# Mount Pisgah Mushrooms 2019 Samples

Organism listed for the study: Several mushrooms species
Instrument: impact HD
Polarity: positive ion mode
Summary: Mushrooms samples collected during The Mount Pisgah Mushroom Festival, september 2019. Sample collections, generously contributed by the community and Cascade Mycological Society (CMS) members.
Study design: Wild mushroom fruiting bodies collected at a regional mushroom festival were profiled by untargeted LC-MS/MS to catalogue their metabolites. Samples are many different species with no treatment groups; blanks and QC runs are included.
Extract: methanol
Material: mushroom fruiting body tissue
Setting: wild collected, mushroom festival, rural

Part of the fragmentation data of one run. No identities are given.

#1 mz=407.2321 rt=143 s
(230.123, 100)
(323.186, 98)
(164.086, 51)
(212.111, 35)
(371.209, 28)
(196.115, 23)
(324.190, 21)
(353.197, 20)
(210.095, 18)
(86.067, 14)
(194.099, 13)
(231.126, 12)
(277.178, 12)
(245.171, 10)
(258.119, 9)
(389.220, 8)
(168.081, 8)
(325.198, 7)

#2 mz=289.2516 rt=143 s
(218.174, 100)
(289.252, 97)
(219.177, 15)
(128.082, 10)
(201.146, 9)
(159.095, 6)
(84.051, 6)
(145.078, 4)
(129.079, 4)

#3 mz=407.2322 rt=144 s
(230.123, 100)
(323.186, 94)
(164.086, 59)
(212.111, 40)
(371.209, 27)
(196.115, 22)
(353.198, 21)
(324.189, 21)
(210.095, 19)
(194.099, 16)
(86.067, 15)
(231.126, 14)
(258.120, 10)
(245.171, 9)
(277.179, 9)
(168.082, 9)
(389.219, 8)
(165.089, 7)

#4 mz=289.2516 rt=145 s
(218.173, 100)
(289.251, 94)
(219.177, 13)
(201.146, 9)
(159.095, 8)
(84.051, 6)
(128.082, 5)
(145.078, 4)

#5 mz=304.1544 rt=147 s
(188.051, 100)
(159.070, 75)
(146.037, 34)
(144.058, 30)
(132.056, 25)
(218.174, 16)
(170.040, 14)
(86.067, 13)
(72.049, 11)
(130.041, 11)
(205.078, 10)
(189.055, 9)
(142.042, 8)
(157.112, 6)
(132.077, 6)
(118.040, 6)
(160.073, 5)

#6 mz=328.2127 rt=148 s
(215.122, 100)
(136.052, 89)
(229.137, 31)
(70.034, 31)
(183.130, 25)
(86.067, 17)
(91.025, 16)
(119.023, 16)
(120.055, 11)
(169.112, 9)
(116.045, 8)
(137.055, 8)
(164.071, 6)
(216.126, 6)
(98.032, 4)
(110.044, 4)

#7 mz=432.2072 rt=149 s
(194.062, 100)
(151.016, 51)
(137.000, 43)
(208.079, 39)
(432.206, 37)
(296.185, 13)
(195.065, 12)
(86.067, 12)
(222.096, 11)
(187.089, 9)
(282.167, 8)
(209.083, 7)
(279.159, 6)
(203.084, 6)
(152.020, 5)
(265.141, 5)
(215.120, 5)
(72.049, 5)

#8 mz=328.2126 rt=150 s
(136.051, 100)
(215.122, 59)
(229.138, 49)
(86.067, 32)
(70.033, 29)
(119.023, 19)
(169.113, 17)
(164.072, 15)
(91.025, 14)
(185.144, 14)
(120.055, 13)
(137.054, 11)
(72.050, 10)
(216.124, 6)
(132.077, 6)
(173.108, 5)
(183.128, 5)
(183.094, 5)

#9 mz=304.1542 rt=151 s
(159.070, 100)
(188.051, 51)
(132.057, 46)
(144.058, 37)
(170.039, 25)
(146.037, 23)
(218.174, 21)
(130.040, 19)
(72.049, 14)
(142.042, 14)
(86.067, 13)
(160.073, 12)
(133.060, 5)
(205.079, 5)
(118.039, 5)
(143.094, 5)
(145.062, 4)

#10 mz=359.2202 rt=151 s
(143.095, 100)
(289.215, 95)
(86.067, 44)
(72.049, 33)
(197.109, 32)
(132.077, 30)
(171.092, 28)
(243.119, 25)
(189.104, 24)
(290.219, 17)
(229.102, 15)
(242.137, 15)
(341.248, 15)
(201.105, 13)
(166.029, 12)
(183.092, 12)
(232.193, 10)
(129.078, 9)

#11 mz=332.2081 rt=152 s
(86.067, 100)
(136.052, 58)
(137.056, 37)
(72.049, 37)
(173.109, 36)
(185.146, 33)
(187.125, 32)
(219.118, 23)
(233.133, 22)
(74.029, 19)
(142.100, 19)
(128.082, 18)
(132.077, 18)
(91.025, 14)
(120.056, 12)
(152.084, 12)
(118.060, 12)
(201.106, 11)

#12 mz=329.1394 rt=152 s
(136.052, 100)
(119.024, 18)
(91.025, 15)
(86.067, 12)
(120.055, 10)
(169.112, 7)
(70.033, 6)
(137.056, 6)
(215.122, 5)
(72.049, 5)
(229.139, 4)
(185.146, 4)

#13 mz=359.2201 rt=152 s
(143.095, 100)
(86.067, 32)
(289.216, 31)
(72.049, 23)
(132.077, 23)
(189.105, 20)
(171.092, 20)
(183.094, 14)
(197.111, 14)
(184.041, 12)
(102.027, 11)
(298.163, 9)
(201.105, 9)
(229.101, 9)
(166.027, 9)
(144.098, 9)
(215.123, 8)
(243.120, 8)

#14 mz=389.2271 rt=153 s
(143.095, 100)
(86.067, 75)
(230.122, 75)
(164.053, 73)
(173.108, 56)
(323.185, 41)
(187.125, 38)
(164.086, 38)
(212.110, 37)
(221.079, 35)
(120.056, 33)
(317.247, 33)
(144.042, 33)
(132.077, 30)
(171.094, 28)
(72.049, 28)
(173.072, 28)
(279.120, 24)

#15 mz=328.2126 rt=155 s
(215.121, 100)
(70.034, 32)
(169.113, 31)
(86.067, 30)
(185.146, 13)
(72.049, 7)
(216.123, 7)
(136.052, 6)
(120.055, 5)
(183.130, 5)

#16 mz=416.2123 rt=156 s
(178.066, 100)
(151.017, 49)
(121.003, 34)
(416.212, 31)
(208.079, 26)
(86.067, 18)
(222.096, 12)
(179.069, 11)
(201.106, 11)
(132.078, 9)
(143.095, 9)
(296.184, 8)
(187.090, 8)
(157.112, 7)
(183.093, 7)
(249.145, 7)
(152.020, 6)
(266.173, 6)

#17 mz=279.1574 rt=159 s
(86.067, 100)
(120.055, 77)
(166.066, 12)
(69.038, 10)
(121.059, 6)
(103.027, 6)
(277.186, 5)
(87.070, 4)

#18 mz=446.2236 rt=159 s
(208.079, 100)
(151.017, 66)
(446.223, 34)
(209.083, 13)
(296.185, 13)
(222.096, 10)
(152.020, 6)
(279.158, 6)

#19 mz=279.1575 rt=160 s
(86.067, 100)
(120.055, 57)
(166.065, 12)
(69.038, 9)
(87.070, 5)
(103.027, 5)
(121.059, 4)

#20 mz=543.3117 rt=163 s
(329.172, 100)
(155.059, 84)
(143.094, 67)
(171.092, 65)
(311.161, 53)
(293.159, 47)
(86.067, 42)
(215.122, 41)
(254.136, 34)
(173.109, 33)
(410.234, 32)
(229.139, 31)
(213.106, 31)
(228.117, 29)
(315.155, 29)
(240.119, 26)
(116.044, 25)
(197.146, 25)

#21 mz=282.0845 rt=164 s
(120.055, 100)
(121.059, 65)
(103.027, 13)
(108.018, 9)
(155.991, 8)
(92.021, 8)
(104.030, 7)
(200.052, 6)
(145.078, 5)
(171.097, 5)
(217.107, 5)
(105.043, 4)

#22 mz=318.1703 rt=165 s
(188.051, 100)
(146.037, 32)
(144.057, 32)
(86.067, 31)
(205.079, 10)
(159.070, 9)
(189.055, 9)
(170.040, 6)

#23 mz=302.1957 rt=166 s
(86.067, 100)
(143.095, 71)
(256.176, 49)
(238.164, 41)
(142.099, 30)
(218.173, 27)
(132.077, 24)
(231.038, 18)
(213.027, 16)
(209.099, 14)
(189.103, 14)
(145.078, 12)
(171.094, 8)
(195.015, 7)
(249.049, 7)
(191.087, 7)
(105.044, 6)
(87.070, 6)

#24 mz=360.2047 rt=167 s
(201.105, 100)
(86.067, 44)
(156.080, 32)
(141.079, 26)
(112.085, 25)
(183.094, 19)
(155.096, 17)
(200.121, 13)
(358.276, 9)
(202.108, 9)
(132.077, 9)
(166.066, 8)
(120.056, 8)
(143.094, 8)
(184.079, 7)
(84.051, 6)
(215.121, 5)
(171.092, 5)

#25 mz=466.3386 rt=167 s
(466.338, 100)
(232.190, 25)
(267.121, 7)
(121.003, 6)
(221.112, 6)
(230.122, 5)
(464.322, 5)
(233.193, 5)
(392.210, 4)
(120.055, 4)
(190.067, 4)
(380.211, 4)
(192.083, 4)
(256.191, 4)
(249.183, 3)
(86.067, 3)
(261.108, 3)
(410.221, 3)

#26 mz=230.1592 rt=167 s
(184.150, 100)
(166.138, 37)
(121.003, 14)
(185.153, 10)
(156.153, 8)
(155.049, 8)
(111.016, 5)
(95.057, 5)
(110.070, 5)
(164.122, 4)
(218.173, 4)
(84.051, 4)
(131.062, 4)

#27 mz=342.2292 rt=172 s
(229.138, 100)
(86.067, 98)
(185.146, 63)
(275.235, 40)
(70.033, 36)
(232.191, 30)
(72.049, 22)
(183.129, 19)
(231.154, 12)
(132.078, 11)
(230.141, 9)
(112.085, 9)
(213.142, 8)
(246.208, 8)
(273.219, 8)
(211.125, 7)
(248.187, 5)
(84.052, 5)

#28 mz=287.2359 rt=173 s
(287.236, 100)
(84.051, 13)
(218.173, 11)
(285.220, 6)
(216.158, 3)
(173.112, 2)
(159.096, 2)
(219.178, 1)
(145.078, 1)
(201.146, 1)
(172.055, 1)
(133.078, 1)
(189.144, 1)
(199.130, 1)
(161.112, 1)
(119.060, 1)
(147.094, 1)
(285.146, 1)

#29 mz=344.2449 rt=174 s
(86.067, 100)
(275.235, 87)
(232.190, 77)
(185.145, 46)
(72.049, 25)
(112.086, 20)
(199.162, 18)
(246.207, 17)
(329.287, 13)
(245.171, 11)
(276.238, 10)
(329.250, 9)
(84.051, 9)
(233.193, 9)
(218.174, 9)
(231.155, 8)
(87.071, 7)
(183.130, 7)

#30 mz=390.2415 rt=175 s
(236.134, 100)
(390.241, 38)
(237.137, 12)
(372.230, 8)
(120.055, 6)
(201.106, 5)

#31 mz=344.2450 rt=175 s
(275.235, 100)
(232.190, 89)
(86.067, 73)
(185.145, 67)
(112.086, 26)
(72.049, 26)
(173.110, 25)
(170.061, 25)
(303.108, 20)
(188.073, 20)
(246.207, 18)
(229.139, 18)
(132.078, 14)
(276.238, 13)
(329.284, 11)
(231.155, 10)
(152.050, 9)
(213.141, 9)

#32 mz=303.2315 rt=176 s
(303.232, 100)
(232.154, 15)
(189.145, 12)
(215.126, 12)
(187.129, 9)
(197.114, 5)
(84.051, 5)
(133.077, 4)
(147.094, 3)
(119.060, 2)
(161.111, 2)
(176.087, 2)
(233.157, 2)
(216.130, 2)
(159.095, 2)
(107.059, 2)
(190.148, 2)
(145.078, 2)

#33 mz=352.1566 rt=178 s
(120.055, 100)
(188.051, 57)
(146.038, 19)
(86.067, 11)
(121.058, 7)
(189.055, 7)
(103.027, 7)
(157.112, 7)
(159.070, 6)
(205.079, 6)
(134.073, 4)
(144.057, 4)

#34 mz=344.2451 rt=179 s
(275.235, 100)
(232.190, 83)
(112.085, 30)
(246.207, 19)
(329.284, 11)
(86.066, 10)
(233.196, 9)
(276.238, 9)
(84.051, 8)
(218.172, 7)
(183.130, 7)
(185.146, 6)
(172.113, 6)
(247.203, 6)
(229.140, 6)
(146.095, 6)
(159.094, 6)
(273.216, 6)

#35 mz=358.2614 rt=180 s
(86.067, 100)
(199.161, 25)
(303.231, 15)
(110.043, 13)
(200.072, 11)
(168.045, 10)
(120.055, 10)
(84.051, 9)
(87.071, 9)
(243.123, 8)
(199.130, 8)
(165.130, 7)
(172.055, 7)
(284.077, 7)
(163.088, 7)
(155.063, 6)
(187.130, 6)
(166.063, 6)

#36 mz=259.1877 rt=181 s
(86.067, 100)
(146.093, 28)
(151.017, 12)
(69.039, 7)
(147.094, 6)
(91.025, 6)
(218.173, 5)
(93.042, 5)
(87.069, 5)
(145.081, 4)
(109.073, 4)
(105.043, 4)
(161.111, 4)

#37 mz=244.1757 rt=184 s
(198.167, 100)
(130.098, 33)
(180.155, 24)
(199.170, 10)
(86.067, 10)
(142.099, 9)
(95.057, 8)
(186.093, 8)
(130.026, 7)
(178.139, 5)
(170.170, 5)

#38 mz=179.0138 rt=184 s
(151.016, 100)
(179.014, 58)
(107.993, 53)
(95.021, 52)
(123.019, 12)
(152.020, 8)
(79.996, 7)
(135.992, 6)
(65.007, 5)

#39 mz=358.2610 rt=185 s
(86.066, 100)
(199.161, 58)
(179.014, 21)
(317.091, 15)
(232.152, 13)
(213.043, 12)
(112.086, 12)
(198.131, 11)
(105.043, 11)
(245.169, 11)
(131.062, 10)
(133.078, 10)
(262.168, 9)
(120.056, 9)
(197.111, 9)
(218.172, 9)
(137.036, 8)
(327.088, 8)

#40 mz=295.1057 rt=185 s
(248.186, 100)
(249.189, 21)
(203.089, 12)
(100.048, 11)
(131.061, 10)
(175.091, 10)
(147.094, 9)
(159.095, 8)
(161.111, 6)
(231.086, 5)
(166.102, 4)
(157.080, 4)
(180.119, 4)

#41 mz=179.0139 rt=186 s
(151.017, 100)
(107.994, 72)
(95.021, 70)
(179.014, 48)
(123.020, 14)
(135.991, 9)
(79.995, 9)
(65.007, 6)
(152.021, 5)

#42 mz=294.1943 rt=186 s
(294.194, 100)
(248.186, 73)
(292.148, 19)
(249.190, 11)
(100.048, 9)
(147.094, 8)
(131.062, 8)
(203.089, 7)
(175.091, 7)
(159.095, 6)
(161.111, 5)
(166.102, 5)
(157.080, 4)
(120.055, 3)
(276.182, 3)

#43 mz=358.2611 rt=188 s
(86.067, 100)
(199.162, 40)
(316.216, 18)
(245.176, 14)
(170.039, 13)
(154.138, 10)
(227.158, 9)
(316.263, 8)
(132.078, 8)
(243.155, 6)
(87.069, 5)
(200.164, 5)
(98.069, 4)
(197.110, 4)
(133.077, 4)

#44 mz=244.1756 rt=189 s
(198.167, 100)
(142.099, 31)
(156.116, 22)
(199.170, 11)
(124.087, 10)
(95.057, 8)
(114.101, 7)
(180.156, 6)
(86.066, 5)
(128.120, 5)

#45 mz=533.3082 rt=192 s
(277.164, 100)
(249.134, 95)
(203.125, 88)
(293.160, 79)
(231.122, 72)
(185.113, 41)
(267.106, 37)
(278.167, 23)
(175.127, 23)
(250.136, 20)
(204.130, 18)
(291.144, 18)
(229.140, 18)
(235.153, 17)
(159.070, 16)
(217.141, 16)
(143.062, 16)
(265.129, 16)

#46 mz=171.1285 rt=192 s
(72.013, 100)
(83.056, 21)
(171.128, 20)
(89.042, 17)

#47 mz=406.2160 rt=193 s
(406.216, 100)
(232.152, 8)
(120.055, 7)
(315.231, 7)
(236.135, 5)
(404.240, 5)
(246.169, 4)
(239.075, 4)
(373.279, 3)
(218.173, 3)
(189.146, 3)
(287.236, 3)
(404.200, 2)
(130.039, 2)
(317.245, 2)
(201.105, 2)
(147.094, 2)
(216.158, 2)

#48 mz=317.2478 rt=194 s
(317.248, 100)
(246.171, 12)
(201.146, 8)
(159.095, 3)
(218.174, 3)
(247.174, 2)
(145.078, 2)
(289.252, 2)
(202.150, 1)
(84.051, 1)
(131.061, 1)
(107.059, 1)

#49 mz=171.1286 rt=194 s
(72.013, 100)
(89.042, 21)
(130.053, 19)
(128.037, 19)
(143.062, 15)
(91.026, 15)
(105.041, 14)
(145.080, 12)
(129.046, 12)
(171.131, 12)
(117.043, 11)
(79.024, 11)
(116.037, 10)
(151.114, 10)
(144.060, 10)
(115.028, 10)
(84.052, 10)
(142.052, 8)

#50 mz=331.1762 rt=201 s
(184.150, 100)
(172.077, 71)
(166.138, 18)
(186.093, 12)
(185.154, 10)
(173.079, 7)
(218.172, 4)

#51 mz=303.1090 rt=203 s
(303.108, 100)
(301.215, 29)
(145.078, 26)
(183.082, 24)
(133.076, 24)
(241.058, 23)
(159.096, 23)
(259.071, 23)
(119.060, 19)
(173.113, 18)
(218.174, 18)
(187.128, 16)
(120.059, 14)
(105.042, 14)
(161.110, 13)
(189.141, 12)
(165.072, 12)
(277.084, 12)

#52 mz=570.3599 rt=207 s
(483.289, 100)
(484.292, 29)
(570.359, 22)
(467.293, 20)
(511.285, 12)
(468.295, 8)
(485.295, 5)

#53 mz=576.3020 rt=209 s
(444.255, 100)
(445.259, 30)
(426.245, 24)
(344.162, 22)
(326.152, 11)
(576.301, 9)
(427.248, 6)
(446.262, 5)
(345.166, 5)

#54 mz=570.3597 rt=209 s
(483.288, 100)
(511.286, 33)
(570.359, 30)
(484.292, 28)
(467.293, 23)
(481.273, 13)
(512.288, 12)
(468.298, 9)
(184.053, 8)
(440.222, 7)
(287.237, 5)
(568.340, 5)

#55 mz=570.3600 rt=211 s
(483.289, 100)
(511.284, 35)
(484.293, 33)
(570.358, 32)
(467.293, 21)
(481.272, 19)
(512.287, 13)
(418.226, 9)
(568.340, 8)
(436.237, 8)
(468.297, 8)
(184.054, 5)
(400.216, 5)
(482.276, 5)
(465.274, 5)
(287.237, 5)
(485.295, 4)
(509.268, 4)

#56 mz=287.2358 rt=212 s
(218.174, 100)
(287.236, 36)
(219.177, 14)
(161.111, 5)
(261.182, 4)

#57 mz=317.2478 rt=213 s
(317.248, 100)
(246.170, 13)
(201.146, 8)
(159.096, 4)
(218.173, 4)
(289.252, 2)
(145.079, 2)
(247.174, 2)
(202.150, 1)
(84.051, 1)
(131.062, 1)
(219.177, 1)
(315.232, 1)

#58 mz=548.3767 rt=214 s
(236.134, 100)
(546.361, 33)
(237.137, 13)
(528.351, 12)
(430.274, 12)
(530.366, 11)
(510.340, 10)
(512.355, 9)
(548.375, 8)
(390.240, 7)
(293.160, 6)
(494.345, 4)

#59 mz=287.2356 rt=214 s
(218.174, 100)
(287.236, 47)
(219.177, 13)
(161.112, 8)
(232.191, 7)
(175.127, 6)
(145.079, 5)
(147.093, 5)
(187.128, 4)
(258.208, 4)

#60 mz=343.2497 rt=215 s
(184.150, 100)
(186.093, 24)
(166.138, 15)
(118.024, 9)
(185.154, 9)
(343.249, 5)

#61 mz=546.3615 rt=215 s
(236.134, 100)
(546.361, 26)
(430.274, 22)
(530.365, 19)
(512.355, 17)
(237.137, 11)
(528.351, 10)
(510.341, 8)
(390.242, 7)
(494.346, 7)
(293.161, 7)
(531.367, 5)
(293.124, 4)
(513.360, 4)
(544.341, 4)

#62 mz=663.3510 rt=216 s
(663.351, 100)
(161.038, 78)
(324.113, 23)
(566.296, 17)
(595.285, 12)
(498.230, 11)
(162.042, 9)
(567.297, 8)
(255.130, 6)
(499.234, 5)
(596.286, 5)
(536.234, 5)
(323.197, 5)
(325.116, 4)
(236.135, 4)
(661.369, 4)
(180.130, 4)
(548.282, 4)

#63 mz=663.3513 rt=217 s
(411.207, 100)
(660.325, 70)
(663.350, 63)
(236.134, 50)
(161.038, 43)
(411.134, 37)
(661.328, 36)
(418.226, 31)
(247.080, 27)
(277.162, 25)
(412.211, 24)
(512.351, 23)
(437.217, 22)
(365.183, 22)
(566.297, 20)
(400.217, 18)
(351.203, 17)
(279.177, 15)

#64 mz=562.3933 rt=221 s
(236.134, 100)
(512.355, 42)
(390.241, 38)
(494.343, 20)
(513.358, 16)
(237.137, 12)
(444.290, 12)
(526.371, 10)
(391.245, 9)
(562.391, 7)
(495.347, 7)
(544.382, 5)
(372.230, 4)
(527.374, 4)
(144.079, 4)

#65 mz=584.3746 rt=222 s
(497.305, 100)
(498.309, 31)
(584.375, 25)
(481.309, 20)
(525.302, 18)
(482.315, 6)
(526.307, 6)
(499.310, 5)
(434.258, 4)

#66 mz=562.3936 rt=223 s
(236.134, 100)
(512.355, 40)
(390.242, 26)
(494.345, 22)
(444.290, 17)
(513.358, 14)
(237.138, 11)
(526.371, 9)
(495.348, 7)
(391.245, 7)
(562.393, 6)
(445.294, 5)
(544.380, 5)

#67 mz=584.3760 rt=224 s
(497.305, 100)
(498.309, 32)
(584.375, 29)
(525.301, 29)
(481.311, 22)
(526.303, 10)
(482.315, 6)
(499.311, 5)

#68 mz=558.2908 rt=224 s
(426.244, 100)
(408.233, 37)
(427.247, 31)
(409.236, 11)
(558.291, 5)
(428.251, 5)
(236.134, 5)

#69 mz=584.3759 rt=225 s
(497.305, 100)
(498.309, 33)
(525.301, 33)
(584.375, 30)
(481.311, 24)
(249.133, 18)
(458.273, 17)
(267.145, 10)
(526.304, 10)
(307.140, 9)
(449.230, 8)
(440.260, 8)
(482.315, 7)
(499.313, 6)

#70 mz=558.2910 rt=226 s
(426.244, 100)
(408.233, 44)
(427.247, 30)
(409.237, 13)
(236.134, 10)
(428.253, 5)
(512.355, 5)
(390.242, 5)
(558.291, 4)

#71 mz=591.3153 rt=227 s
(458.272, 100)
(247.118, 50)
(265.130, 38)
(307.141, 34)
(219.122, 33)
(327.203, 26)
(589.484, 23)
(459.274, 23)
(325.162, 21)
(440.261, 18)
(325.072, 18)
(329.125, 15)
(262.115, 13)
(426.243, 12)
(330.130, 10)
(460.286, 10)
(173.112, 10)
(309.097, 9)

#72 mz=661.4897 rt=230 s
(195.119, 100)
(277.203, 71)
(295.215, 48)
(213.132, 45)
(149.110, 30)
(155.085, 19)
(165.106, 19)
(278.207, 16)
(173.097, 15)
(196.123, 14)
(147.094, 13)
(151.090, 13)
(177.107, 13)
(159.095, 12)
(296.219, 11)
(259.191, 10)
(183.119, 10)
(135.093, 9)

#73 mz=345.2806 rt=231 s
(345.281, 100)
(258.208, 14)
(128.082, 5)
(315.269, 4)
(110.069, 3)
(259.211, 3)
(155.084, 2)
(276.220, 2)
(270.208, 2)
(109.075, 2)
(218.173, 1)
(187.129, 1)
(142.100, 1)
(287.237, 1)
(107.059, 1)
(234.133, 1)
(316.270, 1)
(256.192, 1)

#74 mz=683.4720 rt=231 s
(353.221, 100)
(354.225, 22)
(351.205, 11)
